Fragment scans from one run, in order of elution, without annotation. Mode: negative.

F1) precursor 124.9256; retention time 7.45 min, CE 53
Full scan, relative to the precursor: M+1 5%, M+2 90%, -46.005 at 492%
78.9193 (100)
79.9579 (2)
88.8902 (2)
91.9921 (2)
96.9611 (7)
99.9495 (2)
114.9755 (2)

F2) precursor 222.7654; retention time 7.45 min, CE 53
78.9192 (100)
80.9173 (75)
91.9903 (4)
167.0745 (4)
222.7658 (69)

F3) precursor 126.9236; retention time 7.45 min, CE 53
61.6234 (1)
76.7106 (2)
80.9173 (100)
82.9465 (16)
96.1696 (2)
108.7621 (2)
123.2507 (2)

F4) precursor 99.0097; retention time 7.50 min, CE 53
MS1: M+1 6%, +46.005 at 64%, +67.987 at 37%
69.8899 (40)
71.0141 (100)
73.0701 (39)
80.9394 (43)
91.9933 (43)

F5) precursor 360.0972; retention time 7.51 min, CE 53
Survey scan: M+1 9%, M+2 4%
80.9656 (100)
91.9906 (6)
118.1393 (3)
139.0088 (4)

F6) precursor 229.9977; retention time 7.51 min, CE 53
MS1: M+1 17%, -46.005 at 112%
52.9750 (7)
68.9959 (100)
69.9993 (36)
90.0777 (7)
91.9892 (8)
91.9940 (7)
112.9872 (11)
113.9903 (24)
116.8870 (8)
190.7806 (8)

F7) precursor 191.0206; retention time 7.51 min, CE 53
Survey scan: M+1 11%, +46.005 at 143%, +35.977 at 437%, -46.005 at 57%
58.0200 (32)
71.0141 (76)
91.9894 (100)
91.9947 (52)
104.8976 (36)
113.0079 (38)
116.9077 (43)

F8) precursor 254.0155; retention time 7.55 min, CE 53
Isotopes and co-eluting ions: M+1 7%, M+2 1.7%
61.9883 (100)

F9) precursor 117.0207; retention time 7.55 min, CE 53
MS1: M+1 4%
73.0297 (100)
91.9919 (11)
99.0098 (11)
104.9054 (3)
117.0208 (23)

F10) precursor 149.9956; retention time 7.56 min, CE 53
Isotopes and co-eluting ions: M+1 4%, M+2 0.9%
58.8935 (34)
91.9892 (44)
92.1038 (41)
130.8568 (39)
149.9959 (100)

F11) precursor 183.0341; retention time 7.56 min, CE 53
68.9958 (100)
80.9656 (10)
112.9872 (26)

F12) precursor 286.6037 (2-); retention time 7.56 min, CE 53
51.1890 (4)
51.8126 (4)
54.1886 (4)
79.9577 (51)
82.2607 (5)
91.9914 (16)
96.9610 (100)
123.5015 (5)
223.4619 (5)
404.5161 (6)
406.9985 (5)
476.2491 (19)

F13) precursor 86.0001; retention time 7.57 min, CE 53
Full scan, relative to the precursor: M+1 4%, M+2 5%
53.5829 (10)
54.3145 (9)
58.5175 (9)
63.4749 (9)
66.6985 (10)
72.6801 (11)
81.7169 (10)
86.0003 (100)

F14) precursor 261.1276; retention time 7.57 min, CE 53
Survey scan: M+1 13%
80.9179 (100)
91.9916 (75)
101.0599 (31)
130.0892 (38)
181.1272 (37)
261.1289 (79)

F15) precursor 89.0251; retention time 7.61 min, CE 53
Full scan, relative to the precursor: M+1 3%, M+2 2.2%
62.5161 (1)
71.0140 (4)
72.9929 (1)
89.0251 (100)

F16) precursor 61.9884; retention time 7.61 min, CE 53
61.9883 (100)

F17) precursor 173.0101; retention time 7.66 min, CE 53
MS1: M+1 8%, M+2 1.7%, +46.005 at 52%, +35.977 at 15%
54.9741 (38)
71.0140 (100)
91.9889 (35)
112.9900 (96)
143.0009 (61)

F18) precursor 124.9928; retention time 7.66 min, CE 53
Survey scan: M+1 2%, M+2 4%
79.9579 (100)
91.9931 (1)
94.9818 (17)
96.9610 (1)
106.9822 (5)
124.9929 (42)

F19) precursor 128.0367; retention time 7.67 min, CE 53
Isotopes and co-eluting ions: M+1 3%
60.3291 (19)
65.1800 (17)
65.3779 (16)
91.9901 (20)
94.4897 (19)
128.0369 (100)

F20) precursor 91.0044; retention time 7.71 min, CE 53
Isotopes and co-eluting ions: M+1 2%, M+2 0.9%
59.9383 (88)
77.7436 (100)

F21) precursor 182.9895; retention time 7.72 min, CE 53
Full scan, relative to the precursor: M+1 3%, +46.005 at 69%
68.9959 (100)
112.9871 (25)

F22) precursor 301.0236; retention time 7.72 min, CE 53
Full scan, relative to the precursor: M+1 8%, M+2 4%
79.9578 (100)
91.9922 (1)
94.9818 (20)
106.9822 (6)
122.9776 (1)
124.9929 (39)

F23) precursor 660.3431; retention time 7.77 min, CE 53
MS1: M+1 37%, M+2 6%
64.0758 (3)
65.8935 (3)
79.9577 (100)
80.9657 (10)
91.9913 (14)
106.9820 (11)
124.0089 (6)
235.7685 (3)
258.2641 (4)
303.3712 (4)
465.9206 (4)
480.2802 (5)
660.3447 (48)

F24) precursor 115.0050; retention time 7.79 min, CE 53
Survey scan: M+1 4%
59.0138 (9)
67.9233 (6)
71.0141 (6)
87.0094 (100)

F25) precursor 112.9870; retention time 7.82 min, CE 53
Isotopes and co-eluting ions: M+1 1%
68.9958 (100)
112.9871 (4)

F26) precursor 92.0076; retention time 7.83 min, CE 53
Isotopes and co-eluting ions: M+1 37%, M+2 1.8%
61.6386 (100)
61.6776 (93)
72.8173 (99)
87.7046 (94)

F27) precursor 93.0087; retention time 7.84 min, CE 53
63.4155 (27)
65.0146 (49)
71.4911 (24)
71.8030 (25)
77.1311 (29)
83.4019 (27)
93.0103 (100)

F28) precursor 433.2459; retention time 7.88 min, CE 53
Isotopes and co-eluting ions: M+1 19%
73.0411 (49)
78.0746 (12)
78.9597 (14)
91.9922 (24)
116.0733 (34)
277.0648 (16)
362.3912 (16)
421.3808 (15)
433.2456 (100)

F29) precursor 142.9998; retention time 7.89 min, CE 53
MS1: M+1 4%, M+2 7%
54.1342 (36)
67.7101 (42)
70.4381 (41)
77.8791 (43)
91.9903 (100)
116.4009 (45)

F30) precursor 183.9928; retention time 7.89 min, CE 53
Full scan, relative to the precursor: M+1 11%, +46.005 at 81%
68.9959 (100)
69.9995 (33)
76.9202 (7)
85.9768 (8)
91.9932 (25)
112.9875 (11)
113.9903 (22)

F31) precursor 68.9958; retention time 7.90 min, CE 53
51.5409 (100)
56.0452 (97)

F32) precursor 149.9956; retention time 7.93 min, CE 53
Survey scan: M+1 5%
80.9655 (41)
100.8700 (39)
101.9006 (34)
149.9956 (100)

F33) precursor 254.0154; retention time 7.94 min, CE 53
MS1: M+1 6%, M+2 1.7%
61.9884 (100)
91.9904 (2)

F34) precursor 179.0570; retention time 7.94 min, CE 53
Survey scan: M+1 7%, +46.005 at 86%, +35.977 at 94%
59.0138 (100)
65.6939 (26)
71.0141 (71)
84.7069 (29)
91.9897 (48)
98.7908 (26)
145.4286 (29)

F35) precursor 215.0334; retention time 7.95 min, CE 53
66.4870 (63)
91.9925 (100)
100.2413 (83)
166.5436 (72)

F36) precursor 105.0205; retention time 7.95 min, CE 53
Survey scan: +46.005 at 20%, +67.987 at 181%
51.9868 (20)
59.0137 (61)
59.9463 (24)
72.9934 (45)
75.0091 (45)
105.0205 (100)

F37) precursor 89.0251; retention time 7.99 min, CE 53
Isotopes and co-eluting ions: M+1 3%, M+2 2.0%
51.1897 (1)
60.2351 (1)
65.5216 (1)
71.0140 (3)
72.5135 (1)
87.0095 (2)
89.0251 (100)

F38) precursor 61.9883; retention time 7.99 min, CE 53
61.9883 (100)

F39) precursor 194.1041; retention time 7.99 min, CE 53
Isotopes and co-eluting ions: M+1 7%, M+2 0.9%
73.2781 (44)
91.9915 (100)
94.8968 (51)
149.7966 (49)
179.5051 (54)
182.6513 (56)

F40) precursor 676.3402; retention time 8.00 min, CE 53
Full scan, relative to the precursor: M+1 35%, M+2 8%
79.9577 (100)
80.9657 (14)
91.9898 (4)
101.9377 (2)
106.9820 (12)
120.1084 (2)
124.0087 (4)
246.1335 (2)
496.2735 (4)
506.6661 (2)
514.2839 (19)
556.5057 (2)
676.3414 (48)

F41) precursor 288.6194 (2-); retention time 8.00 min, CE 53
68.5832 (1)
70.6465 (1)
79.9578 (74)
80.9657 (7)
87.0096 (2)
91.9886 (4)
91.9948 (3)
95.9533 (5)
96.9611 (100)
97.9612 (2)
100.5567 (1)
106.9824 (5)
124.0085 (2)
137.5064 (1)
142.7588 (1)
184.2466 (1)
253.2699 (1)
267.4368 (1)
288.6190 (9)
427.8570 (1)
480.2794 (14)
481.2822 (7)

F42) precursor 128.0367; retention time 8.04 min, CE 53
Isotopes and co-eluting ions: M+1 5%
56.8292 (8)
90.8579 (9)
108.5237 (9)
128.0367 (100)

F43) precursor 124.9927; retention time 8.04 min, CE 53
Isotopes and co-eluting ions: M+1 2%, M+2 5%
79.9578 (2)
80.9657 (100)

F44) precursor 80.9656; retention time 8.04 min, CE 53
63.9624 (2)
80.9656 (100)

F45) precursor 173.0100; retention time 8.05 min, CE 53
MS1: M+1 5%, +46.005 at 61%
53.0033 (50)
71.0140 (61)
91.9903 (100)
120.9156 (54)
142.9996 (95)
170.0554 (56)

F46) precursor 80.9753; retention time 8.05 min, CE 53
63.9625 (100)

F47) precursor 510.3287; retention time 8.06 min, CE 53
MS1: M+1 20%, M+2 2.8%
60.0741 (24)
78.9323 (31)
91.9888 (100)
258.2038 (30)
297.7921 (31)
473.3519 (29)
510.3275 (86)

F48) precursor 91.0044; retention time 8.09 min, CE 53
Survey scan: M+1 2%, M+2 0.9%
50.3401 (74)
64.9120 (100)

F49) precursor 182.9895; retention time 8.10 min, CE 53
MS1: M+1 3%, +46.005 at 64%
68.9959 (100)
91.9926 (2)
112.9871 (26)

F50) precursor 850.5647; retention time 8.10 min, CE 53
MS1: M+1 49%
78.9594 (100)
90.1182 (7)
91.9884 (35)
91.9947 (19)
255.2347 (14)
692.7526 (8)
790.5411 (31)
850.5624 (31)

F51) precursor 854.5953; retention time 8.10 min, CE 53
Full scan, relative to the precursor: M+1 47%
63.9520 (5)
70.9102 (6)
78.9595 (100)
91.9864 (12)
91.9925 (45)
153.1404 (6)
248.1474 (7)
605.5557 (7)
794.5685 (16)
854.5964 (38)

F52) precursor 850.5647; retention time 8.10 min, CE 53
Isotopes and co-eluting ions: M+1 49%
60.8866 (8)
66.8896 (9)
78.9594 (100)
91.9928 (27)
156.1791 (10)
281.2485 (14)
757.2095 (11)
792.5666 (20)

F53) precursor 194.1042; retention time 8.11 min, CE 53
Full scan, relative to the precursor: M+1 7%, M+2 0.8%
50.1337 (20)
54.7141 (26)
56.0596 (21)
80.7810 (22)
81.8888 (25)
83.7911 (22)
90.4354 (23)
91.9908 (100)
107.7513 (27)
125.3344 (26)

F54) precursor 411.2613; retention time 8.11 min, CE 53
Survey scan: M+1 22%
56.9834 (25)
91.9876 (49)
91.9928 (100)
183.1513 (47)
411.2633 (79)

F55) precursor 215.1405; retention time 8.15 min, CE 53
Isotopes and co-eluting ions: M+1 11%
51.9618 (13)
68.9761 (15)
73.0821 (14)
91.9898 (40)
96.9397 (16)
116.0733 (32)
171.1516 (39)
215.1408 (100)

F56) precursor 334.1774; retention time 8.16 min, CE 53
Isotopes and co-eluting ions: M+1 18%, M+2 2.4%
73.0412 (97)
91.9877 (52)
91.9931 (100)
130.0889 (43)
197.1063 (45)
334.1780 (80)

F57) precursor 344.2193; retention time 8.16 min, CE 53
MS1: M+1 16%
50.1441 (25)
58.2994 (26)
84.3272 (25)
91.9905 (100)
128.3710 (30)
236.2909 (32)
344.2209 (62)

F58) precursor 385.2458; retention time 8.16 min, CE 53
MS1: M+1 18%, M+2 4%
76.1030 (15)
88.0410 (15)
91.9902 (100)
270.2201 (17)
385.2461 (42)

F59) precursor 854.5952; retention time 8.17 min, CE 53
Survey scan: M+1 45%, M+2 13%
69.8821 (13)
78.9594 (89)
91.9904 (100)
105.0529 (13)
155.0809 (15)
354.6819 (15)
827.3171 (17)

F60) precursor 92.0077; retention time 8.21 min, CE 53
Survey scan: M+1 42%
53.1065 (88)
60.0653 (85)
66.3983 (100)

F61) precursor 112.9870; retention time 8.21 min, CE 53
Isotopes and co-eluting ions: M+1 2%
50.0664 (2)
58.0504 (2)
68.9958 (100)
91.9922 (15)
112.9871 (3)

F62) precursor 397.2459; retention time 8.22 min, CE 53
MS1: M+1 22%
91.9885 (100)
91.9947 (68)
183.1515 (29)
185.0943 (39)
227.1422 (23)
288.2156 (23)
310.1846 (22)
339.6575 (28)
397.2475 (92)

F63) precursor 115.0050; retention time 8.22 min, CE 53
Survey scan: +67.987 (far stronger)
50.9267 (50)
54.0541 (42)
94.7077 (56)
111.1948 (100)

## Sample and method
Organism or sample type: Mus musculus
MS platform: Thermo Q Exactive Orbitrap
Material: duodenum intestinal content
Sample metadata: chromatography: HILIC; Merck SeQuant ZIC-HILIC (150 x 2.1 mm, 5 µm)
Study: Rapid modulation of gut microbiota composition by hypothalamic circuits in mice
